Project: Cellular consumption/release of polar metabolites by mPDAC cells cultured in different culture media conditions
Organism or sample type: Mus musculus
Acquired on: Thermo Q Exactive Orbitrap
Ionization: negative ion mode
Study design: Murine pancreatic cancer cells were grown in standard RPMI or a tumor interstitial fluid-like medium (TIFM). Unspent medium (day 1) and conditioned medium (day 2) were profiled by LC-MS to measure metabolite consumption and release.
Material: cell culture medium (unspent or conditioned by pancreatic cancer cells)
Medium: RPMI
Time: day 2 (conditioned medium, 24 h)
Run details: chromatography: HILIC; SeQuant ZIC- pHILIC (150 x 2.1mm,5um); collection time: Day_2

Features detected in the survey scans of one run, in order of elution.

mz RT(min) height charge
484.883 12.50 6.2e4 -
115.004 12.50 4.9e4 -
140.920 12.50 4.4e4 -
253.078 12.50 2.4e4 -
467.145 12.50 2.3e4 -
314.603 12.50 2.1e4 -
368.936 12.50 2.0e4 -
261.075 12.50 1.9e4 -
311.904 12.52 8.2e4 -
290.958 12.52 5.0e4 -
287.955 12.52 2.7e4 -
293.893 12.52 2.1e4 -
209.978 12.52 2.0e4 -
174.956 12.54 2.4e5 -
96.961 12.54 2.2e5 -
270.105 12.54 1.7e5 -
90.995 12.54 1.4e5 -
340.933 12.54 9.3e4 1
286.914 12.54 8.4e4 -
94.994 12.54 5.9e4 -
234.923 12.54 5.3e4 -
228.934 12.54 4.2e4 -
192.913 12.54 3.9e4 -
474.846 12.54 3.8e4 -
159.517 12.54 3.3e4 -
275.091 12.54 2.0e4 -
365.933 12.54 1.9e4 -
233.926 12.56 9.3e4 -
210.974 12.56 7.2e4 -
158.011 12.56 5.7e4 -
288.911 12.56 3.9e4 -
94.989 12.56 3.2e4 -
94.972 12.56 3.0e4 -
236.955 12.56 2.7e4 -
134.974 12.56 2.5e4 -
194.942 12.56 2.5e4 -
104.004 12.56 2.5e4 -
396.869 12.56 2.4e4 -
237.952 12.56 2.3e4 -
114.020 12.56 2.1e4 -
143.072 12.56 2.0e4 -
328.928 12.56 2.0e4 -
136.938 12.56 1.9e4 -
332.862 12.58 5.5e4 -
366.930 12.58 5.2e4 -
456.087 12.58 3.7e4 -
424.014 12.58 2.9e4 -
534.064 12.58 2.8e4 -
562.862 12.58 2.7e4 -
212.981 12.58 2.7e4 -
263.955 12.58 2.6e4 -
553.824 12.58 2.5e4 -
374.954 12.58 2.0e4 -
255.086 12.60 1.1e5 -
336.901 12.60 9.9e4 -
247.059 12.60 6.9e4 -
80.917 12.60 5.4e4 -
188.094 12.60 4.0e4 -
277.966 12.60 3.8e4 -
116.960 12.60 2.3e4 -
76.971 12.62 2.1e5 -
352.112 12.62 1.9e5 -
406.906 12.62 1.0e5 1
189.042 12.62 3.9e4 -
444.907 12.62 2.3e4 -
253.886 12.62 2.3e4 -
272.885 12.65 1.2e5 -
200.988 12.65 1.2e5 -
273.885 12.65 3.1e4 -
216.983 12.67 1.8e5 -
115.004 12.67 4.3e4 -
274.874 12.67 2.3e4 -
260.884 12.67 2.3e4 -
426.883 12.69 1.3e5 1
98.965 12.69 4.6e4 -
340.948 12.69 2.3e4 -
256.238 12.69 2.0e4 -
330.895 12.71 1.8e5 1
253.916 12.71 9.9e4 -
254.913 12.71 9.3e4 -
176.935 12.71 9.2e4 -
175.938 12.71 8.4e4 -
408.873 12.71 4.1e4 -
452.880 12.71 3.9e4 -
296.924 12.71 3.5e4 -
192.949 12.71 3.2e4 -
356.891 12.71 2.4e4 -
274.920 12.71 2.3e4 -
236.914 12.71 2.2e4 -
340.961 12.71 1.9e4 -
191.011 12.73 1.5e5 -
85.030 12.73 1.0e5 -
272.916 12.73 9.5e4 -
101.025 12.73 9.5e4 -
195.928 12.73 7.8e4 -
196.933 12.73 7.3e4 -
374.902 12.73 6.1e4 -
216.921 12.73 4.6e4 -
97.960 12.73 4.4e4 -
260.875 12.73 3.5e4 -
336.861 12.73 3.4e4 -
586.764 12.73 2.6e4 -
238.903 12.73 2.5e4 -
523.384 12.73 2.3e4 -
336.871 12.73 2.2e4 -
288.989 12.75 2.4e5 -
295.009 12.75 1.7e5 -
450.951 12.75 1.6e5 1
118.943 12.75 1.2e5 -
158.936 12.75 7.4e4 -
218.946 12.75 6.7e4 -
96.964 12.75 4.2e4 -
224.908 12.75 3.0e4 -
254.906 12.75 2.8e4 -
218.907 12.75 2.3e4 -
469.731 12.75 2.2e4 -
350.359 12.75 2.1e4 -
159.575 12.75 2.1e4 -
105.003 12.75 2.0e4 -
136.086 12.75 1.9e4 -
188.418 12.75 1.9e4 -
377.998 12.77 2.1e5 -
159.515 12.77 5.8e4 -
191.042 12.77 4.6e4 -
449.955 12.77 4.1e4 -
238.893 12.77 4.1e4 -
185.274 12.77 3.6e4 -
553.772 12.77 3.4e4 -
300.012 12.77 3.1e4 -
89.043 12.77 3.1e4 -
159.457 12.77 2.6e4 -
128.692 12.77 2.0e4 -
211.732 12.77 2.0e4 -
300.020 12.79 1.8e5 -
166.056 12.79 1.1e5 -
456.971 12.79 8.5e4 -
194.050 12.79 6.8e4 -
865.170 12.79 3.9e4 -
159.573 12.79 2.8e4 -
250.852 12.79 2.7e4 -
178.027 12.79 2.6e4 -
294.404 12.79 2.5e4 -
132.869 12.79 2.4e4 -
143.109 12.79 2.3e4 -
245.160 12.79 2.0e4 -
134.037 12.81 1.6e5 -
87.009 12.81 1.5e5 -
85.030 12.81 1.1e5 -
90.019 12.81 8.9e4 -
295.996 12.81 7.0e4 -
115.004 12.81 5.0e4 -
192.245 12.81 2.5e4 -
241.967 12.81 2.4e4 -
217.018 12.81 2.2e4 -
384.523 12.81 2.1e4 -
287.175 12.81 2.0e4 -
165.602 12.81 2.0e4 -
184.704 12.81 1.9e4 -
114.903 12.81 1.9e4 -
334.999 12.83 3.6e4 -
335.159 12.83 2.5e4 -
350.362 12.83 2.4e4 -
256.743 12.83 2.1e4 -
221.007 12.83 1.9e4 -
442.965 12.83 1.9e4 -
294.399 12.83 1.9e4 -
195.035 12.85 4.4e4 -
116.073 12.85 3.5e4 -
191.050 12.85 3.3e4 -
112.013 12.85 3.2e4 -
423.937 12.85 2.8e4 -
216.295 12.85 2.1e4 -
523.371 12.85 2.1e4 -
264.922 12.85 2.1e4 -
190.993 12.87 4.1e4 -
167.019 12.87 2.0e4 -
211.057 12.89 1.3e5 -
136.044 12.89 8.0e4 -
138.021 12.91 2.5e4 -
175.026 12.93 5.1e4 -
172.951 12.93 4.2e4 -
91.023 12.93 2.2e4 -
150.032 12.93 1.9e4 -
199.971 12.93 1.9e4 -
159.517 12.97 3.7e4 -
154.063 12.99 4.6e4 -
131.089 12.99 3.1e4 -
132.081 12.99 2.9e4 -
136.937 12.99 2.6e4 -
211.099 12.99 2.5e4 -
118.052 12.99 2.3e4 -
135.097 12.99 2.0e4 -
285.156 13.01 6.2e4 -
87.009 13.01 5.4e4 -
171.076 13.01 4.9e4 -
251.043 13.01 3.5e4 -
310.067 13.03 8.9e4 -
227.072 13.03 4.5e4 -
94.973 13.03 4.1e4 -
277.041 13.03 3.3e4 -
